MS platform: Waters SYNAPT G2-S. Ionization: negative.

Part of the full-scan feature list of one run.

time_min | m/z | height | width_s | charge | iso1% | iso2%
0.18 | 223.8234 | 1.1e4 | 10 | - | - | -
0.21 | 195.9008 | 9.4e3 | 12 | - | - | -
0.25 | 348.8147 | 2.3e4 | 19 | - | - | -
0.25 | 274.8121 | 1.4e4 | 13 | - | - | -
0.25 | 262.8058 | 1.1e4 | 12 | - | - | -
0.28 | 478.7519 | 1.9e4 | 17 | - | - | -
0.28 | 630.6466 | 7.5e3 | 21 | - | - | -
0.32 | 505.6758 | 9.8e3 | 10 | - | - | -
0.39 | 422.7782 | 1.9e4 | 11 | - | - | -
0.39 | 388.7843 | 1.8e4 | 11 | - | - | -
0.39 | 478.7834 | 1.6e4 | 13 | - | - | -
0.43 | 232.8761 | 7.4e4 | 8 | - | - | -
0.43 | 260.8723 | 6.2e4 | 8 | - | - | -
0.43 | 315.8262 | 5.2e4 | 8 | - | - | -
0.43 | 245.8559 | 4.6e4 | 8 | - | - | -
0.43 | 389.7714 | 4.0e4 | 8 | - | - | -
0.43 | 156.9391 | 3.7e4 | 8 | - | - | -
0.43 | 255.8224 | 3.4e4 | 8 | - | - | -
0.43 | 259.8259 | 2.9e4 | 8 | - | - | -
0.43 | 164.9404 | 2.8e4 | 9 | - | - | -
0.43 | 158.9348 | 2.7e4 | 8 | - | - | -
0.43 | 510.7235 | 2.4e4 | 13 | - | - | -
0.43 | 250.8450 | 2.4e4 | 8 | - | - | -
0.43 | 103.9200 | 2.1e4 | 8 | - | - | -
0.43 | 249.8388 | 1.7e4 | 8 | - | - | -
0.43 | 415.7661 | 1.3e4 | 17 | - | - | -
0.43 | 176.8980 | 1.1e4 | 8 | - | - | -
0.43 | 192.8900 | 1.1e4 | 8 | - | - | -
0.43 | 548.6708 | 9.5e3 | 13 | - | - | -
0.43 | 140.9438 | 9.2e3 | 8 | - | - | -
0.43 | 429.0458 | 7.8e3 | 8 | - | - | -
0.46 | 270.8284 | 1.3e5 | 8 | - | - | -
0.46 | 248.8468 | 1.1e5 | 8 | - | - | -
0.46 | 407.0629 | 5.2e4 | 8 | - | - | -
0.46 | 237.8858 | 3.5e4 | 8 | - | - | -
0.46 | 221.8405 | 3.2e4 | 8 | - | - | -
0.46 | 412.7603 | 2.8e4 | 8 | - | - | -
0.46 | 212.9281 | 2.5e4 | 8 | - | - | -
0.46 | 286.8025 | 2.3e4 | 8 | - | - | -
0.46 | 220.8825 | 2.1e4 | 8 | - | - | -
0.46 | 167.8836 | 2.1e4 | 8 | - | - | -
0.46 | 377.7964 | 2.0e4 | 11 | - | - | -
0.46 | 325.0042 | 2.0e4 | 8 | - | - | -
0.46 | 151.8919 | 1.9e4 | 8 | - | - | -
0.46 | 193.8979 | 1.8e4 | 8 | - | - | -
0.46 | 269.8317 | 1.5e4 | 8 | - | - | -
0.46 | 198.9346 | 1.3e4 | 8 | - | - | -
0.46 | 163.8881 | 1.2e4 | 8 | - | - | -
0.46 | 343.8408 | 9.8e3 | 15 | - | - | -
0.50 | 196.8844 | 1.5e5 | 8 | - | - | -
0.50 | 168.8891 | 4.6e4 | 8 | - | - | -
0.50 | 272.8280 | 3.1e4 | 8 | - | - | -
0.50 | 164.8942 | 2.3e4 | 8 | - | - | -
0.50 | 296.8090 | 2.1e4 | 8 | - | - | -
0.50 | 154.8944 | 2.1e4 | 8 | - | - | -
0.50 | 344.8193 | 1.2e4 | 17 | - | - | -
0.50 | 188.8888 | 9.0e3 | 8 | - | - | -
0.50 | 207.8366 | 7.4e3 | 8 | - | - | -
0.56 | 206.9718 | 4.8e5 | 8 | - | - | -
0.56 | 280.9110 | 2.3e5 | 6 | - | - | -
0.56 | 178.9773 | 1.9e5 | 14 | - | - | -
0.56 | 235.9252 | 1.4e5 | 8 | - | - | -
0.56 | 310.8658 | 1.1e5 | 6 | - | - | -
0.56 | 207.9301 | 9.5e4 | 14 | - | - | -
0.56 | 146.9371 | 5.2e4 | 12 | - | - | -
0.60 | 190.9281 | 9.1e4 | 8 | - | - | -
0.60 | 162.9814 | 6.7e4 | 6 | - | - | -
0.63 | 232.9226 | 3.4e5 | 11 | - | - | -
0.67 | 248.8985 | 3.6e5 | 13 | - | - | -
0.74 | 389.0121 | 4.8e5 | 7 | - | - | -
0.74 | 119.0344 | 1.7e5 | 7 | - | - | -
0.74 | 131.0346 | 1.6e5 | 9 | - | - | -
0.74 | 141.0270 | 1.1e5 | 9 | - | - | -
0.78 | 233.0404 | 4.8e5 | 15 | - | - | -
0.78 | 171.0055 | 3.8e5 | 13 | - | - | -
0.78 | 260.0399 | 3.3e5 | 11 | - | - | -
0.78 | 212.0235 | 3.2e5 | 9 | - | - | -
0.78 | 243.0166 | 3.1e5 | 17 | - | - | -
0.78 | 308.0981 | 3.0e5 | 9 | - | - | -
0.78 | 146.0457 | 2.9e5 | 11 | - | - | -
0.78 | 117.0191 | 2.8e5 | 6 | - | - | -
0.78 | 198.9153 | 2.5e5 | 9 | - | - | -
0.78 | 145.0604 | 1.7e5 | 11 | - | - | -
0.78 | 315.0079 | 1.7e5 | 11 | - | - | -
0.78 | 169.0613 | 1.7e5 | 10 | - | - | -
0.81 | 273.9873 | 2.7e5 | 6 | - | - | -
0.81 | 640.6867 | 2.5e5 | 13 | - | - | -
0.81 | 164.9862 | 2.4e5 | 10 | - | - | -
0.81 | 158.9249 | 1.9e5 | 6 | - | - | -
0.81 | 336.8781 | 1.3e5 | 13 | - | - | -
0.85 | 174.0411 | 4.4e5 | 10 | - | - | -
0.85 | 182.9965 | 3.1e5 | 14 | - | - | -
0.85 | 101.0240 | 3.1e5 | 12 | - | - | -
0.85 | 408.9364 | 2.8e5 | 10 | - | - | -
0.85 | 500.8270 | 2.5e5 | 17 | - | - | -
0.85 | 594.8792 | 2.3e5 | 10 | - | - | -
0.85 | 254.0298 | 1.4e5 | 12 | - | - | -
0.85 | 103.0393 | 6.4e4 | 8 | - | - | -
0.88 | 111.0963 | 3.8e5 | 12 | - | - | -
0.88 | 620.7772 | 3.4e5 | 21 | - | - | -
0.88 | 145.0134 | 2.8e5 | 14 | - | - | -
0.88 | 364.8991 | 2.6e5 | 17 | - | - | -
0.88 | 604.7992 | 2.2e5 | 19 | - | - | -
0.88 | 690.2030 | 2.0e5 | 12 | - | - | -
0.88 | 266.9780 | 1.2e5 | 27 | - | - | -
0.88 | 462.8707 | 9.2e4 | 17 | - | - | -
0.88 | 502.8324 | 9.0e4 | 14 | - | - | -
0.91 | 168.9810 | 3.7e5 | 16 | - | - | -
0.91 | 128.0349 | 3.3e5 | 12 | - | - | -
0.91 | 176.9857 | 2.9e5 | 8 | - | - | -
0.91 | 332.9475 | 1.3e5 | 31 | - | - | -
0.91 | 144.0660 | 1.2e5 | 13 | - | - | -
0.95 | 170.0453 | 1.7e5 | 15 | - | - | -
0.95 | 160.0603 | 9.2e4 | 13 | - | - | -
0.95 | 184.9879 | 5.7e4 | 46 | - | - | -
0.98 | 333.0842 | 5.2e5 | 10 | - | - | -
0.98 | 248.0307 | 4.2e5 | 13 | - | - | -
0.98 | 359.0968 | 3.0e5 | 10 | 1 | 20 | -
0.98 | 269.1226 | 2.0e5 | 6 | - | - | -
0.98 | 196.9749 | 1.4e5 | 17 | - | - | -
0.98 | 222.0461 | 9.3e4 | 15 | - | - | -
0.98 | 433.8982 | 6.7e4 | 11 | - | - | -
0.98 | 470.9982 | 5.9e4 | 12 | - | - | -
1.02 | 387.0138 | 3.7e5 | 7 | - | - | -
1.02 | 402.9894 | 2.4e5 | 9 | - | - | -
1.02 | 292.9573 | 1.7e5 | 23 | - | - | -
1.02 | 210.0419 | 1.7e5 | 19 | - | - | -
1.02 | 564.8120 | 1.1e5 | 15 | - | - | -
1.02 | 462.8623 | 6.7e4 | 17 | - | - | -
1.02 | 448.8825 | 6.6e4 | 19 | - | - | -
1.02 | 248.9613 | 6.5e4 | 13 | - | - | -
1.02 | 860.6721 | 5.6e4 | 15 | - | - | -
1.02 | 424.8984 | 4.8e4 | 15 | - | - | -
1.05 | 265.1181 | 4.5e5 | 7 | - | - | -
1.05 | 277.0373 | 4.0e5 | 9 | - | - | -
1.05 | 159.0295 | 3.0e5 | 15 | - | - | -
1.05 | 285.0593 | 2.8e5 | 13 | - | - | -
1.05 | 244.9757 | 2.0e5 | 11 | - | - | -
1.05 | 317.0491 | 1.8e5 | 9 | - | - | -
1.05 | 178.9654 | 1.5e5 | 9 | - | - | -
1.05 | 218.0123 | 7.3e4 | 11 | - | - | -
1.05 | 622.7723 | 6.3e4 | 9 | - | - | -
1.05 | 115.0395 | 6.0e4 | 19 | - | - | -
1.09 | 241.0011 | 4.3e5 | 38 | - | - | -
1.09 | 259.0438 | 3.8e5 | 9 | - | - | -
1.09 | 210.9920 | 2.9e5 | 38 | - | - | -
1.09 | 395.9434 | 2.5e5 | 15 | - | - | -
1.09 | 424.0468 | 2.2e5 | 11 | - | - | -
1.09 | 246.0971 | 9.7e4 | 9 | - | - | -
1.09 | 249.0532 | 8.1e4 | 21 | - | - | -
1.09 | 282.0065 | 7.6e4 | 11 | - | - | -
1.09 | 503.0810 | 7.5e4 | 9 | - | - | -
1.09 | 287.0367 | 6.3e4 | 21 | - | - | -
1.09 | 584.8097 | 5.3e4 | 13 | - | - | -
1.09 | 401.0453 | 4.9e4 | 9 | - | - | -
1.13 | 117.0192 | 4.7e5 | 9 | - | - | -
1.13 | 252.9424 | 2.5e5 | 9 | - | - | -
1.13 | 238.0353 | 2.3e5 | 21 | - | - | -
1.13 | 251.0490 | 2.2e5 | 26 | - | - | -
1.13 | 254.0329 | 1.4e5 | 9 | - | - | -
1.13 | 440.0771 | 1.4e5 | 28 | - | - | -
1.13 | 379.9700 | 1.4e5 | 11 | - | - | -
1.13 | 544.1069 | 1.4e5 | 8 | - | - | -
1.13 | 139.0395 | 1.3e5 | 8 | - | - | -
1.13 | 151.0396 | 1.3e5 | 13 | - | - | -
1.13 | 157.0138 | 1.3e5 | 9 | - | - | -
1.13 | 334.9302 | 1.0e5 | 11 | - | - | -
1.13 | 218.0652 | 8.9e4 | 19 | - | - | -
1.13 | 287.9848 | 8.5e4 | 9 | - | - | -
1.13 | 334.8286 | 7.1e4 | 36 | - | - | -
1.13 | 392.9369 | 6.7e4 | 9 | - | - | -
1.13 | 648.1923 | 3.1e4 | 30 | - | - | -
1.16 | 646.6620 | 2.7e5 | 21 | - | - | -
1.16 | 662.6372 | 2.5e5 | 23 | - | - | -
1.16 | 526.7132 | 2.3e5 | 23 | - | - | -
1.16 | 510.7379 | 2.0e5 | 28 | - | - | -
1.16 | 433.1111 | 1.8e5 | 10 | - | - | -
1.16 | 390.7873 | 1.6e5 | 28 | - | - | -
1.16 | 630.6865 | 1.5e5 | 30 | - | - | -
1.16 | 664.6341 | 1.3e5 | 21 | - | - | -
1.16 | 335.1440 | 1.3e5 | 8 | - | - | -
1.16 | 800.5548 | 1.3e5 | 21 | - | - | -
1.16 | 648.6585 | 1.3e5 | 24 | - | - | -
1.16 | 374.8121 | 1.2e5 | 30 | - | - | -
1.16 | 678.6114 | 1.1e5 | 23 | - | - | -
1.16 | 542.6872 | 1.0e5 | 23 | - | - | -
1.16 | 172.0609 | 9.8e4 | 13 | - | - | -
1.16 | 528.7099 | 9.4e4 | 23 | - | - | -
1.16 | 243.0135 | 9.3e4 | 23 | - | - | -
1.16 | 399.0442 | 9.2e4 | 13 | - | - | -
1.16 | 282.9528 | 8.9e4 | 32 | - | - | -
1.16 | 940.4858 | 8.9e4 | 8 | - | - | -
1.16 | 494.7661 | 8.7e4 | 9 | - | - | -
1.16 | 820.5377 | 8.2e4 | 19 | - | - | -
1.16 | 512.7331 | 7.2e4 | 28 | - | - | -
1.16 | 237.0167 | 7.0e4 | 21 | - | - | -
1.16 | 286.0044 | 6.7e4 | 8 | - | - | -
1.16 | 406.7615 | 6.7e4 | 30 | - | - | -
1.16 | 942.4786 | 6.4e4 | 14 | - | - | -
1.16 | 532.0373 | 6.3e4 | 8 | - | - | -
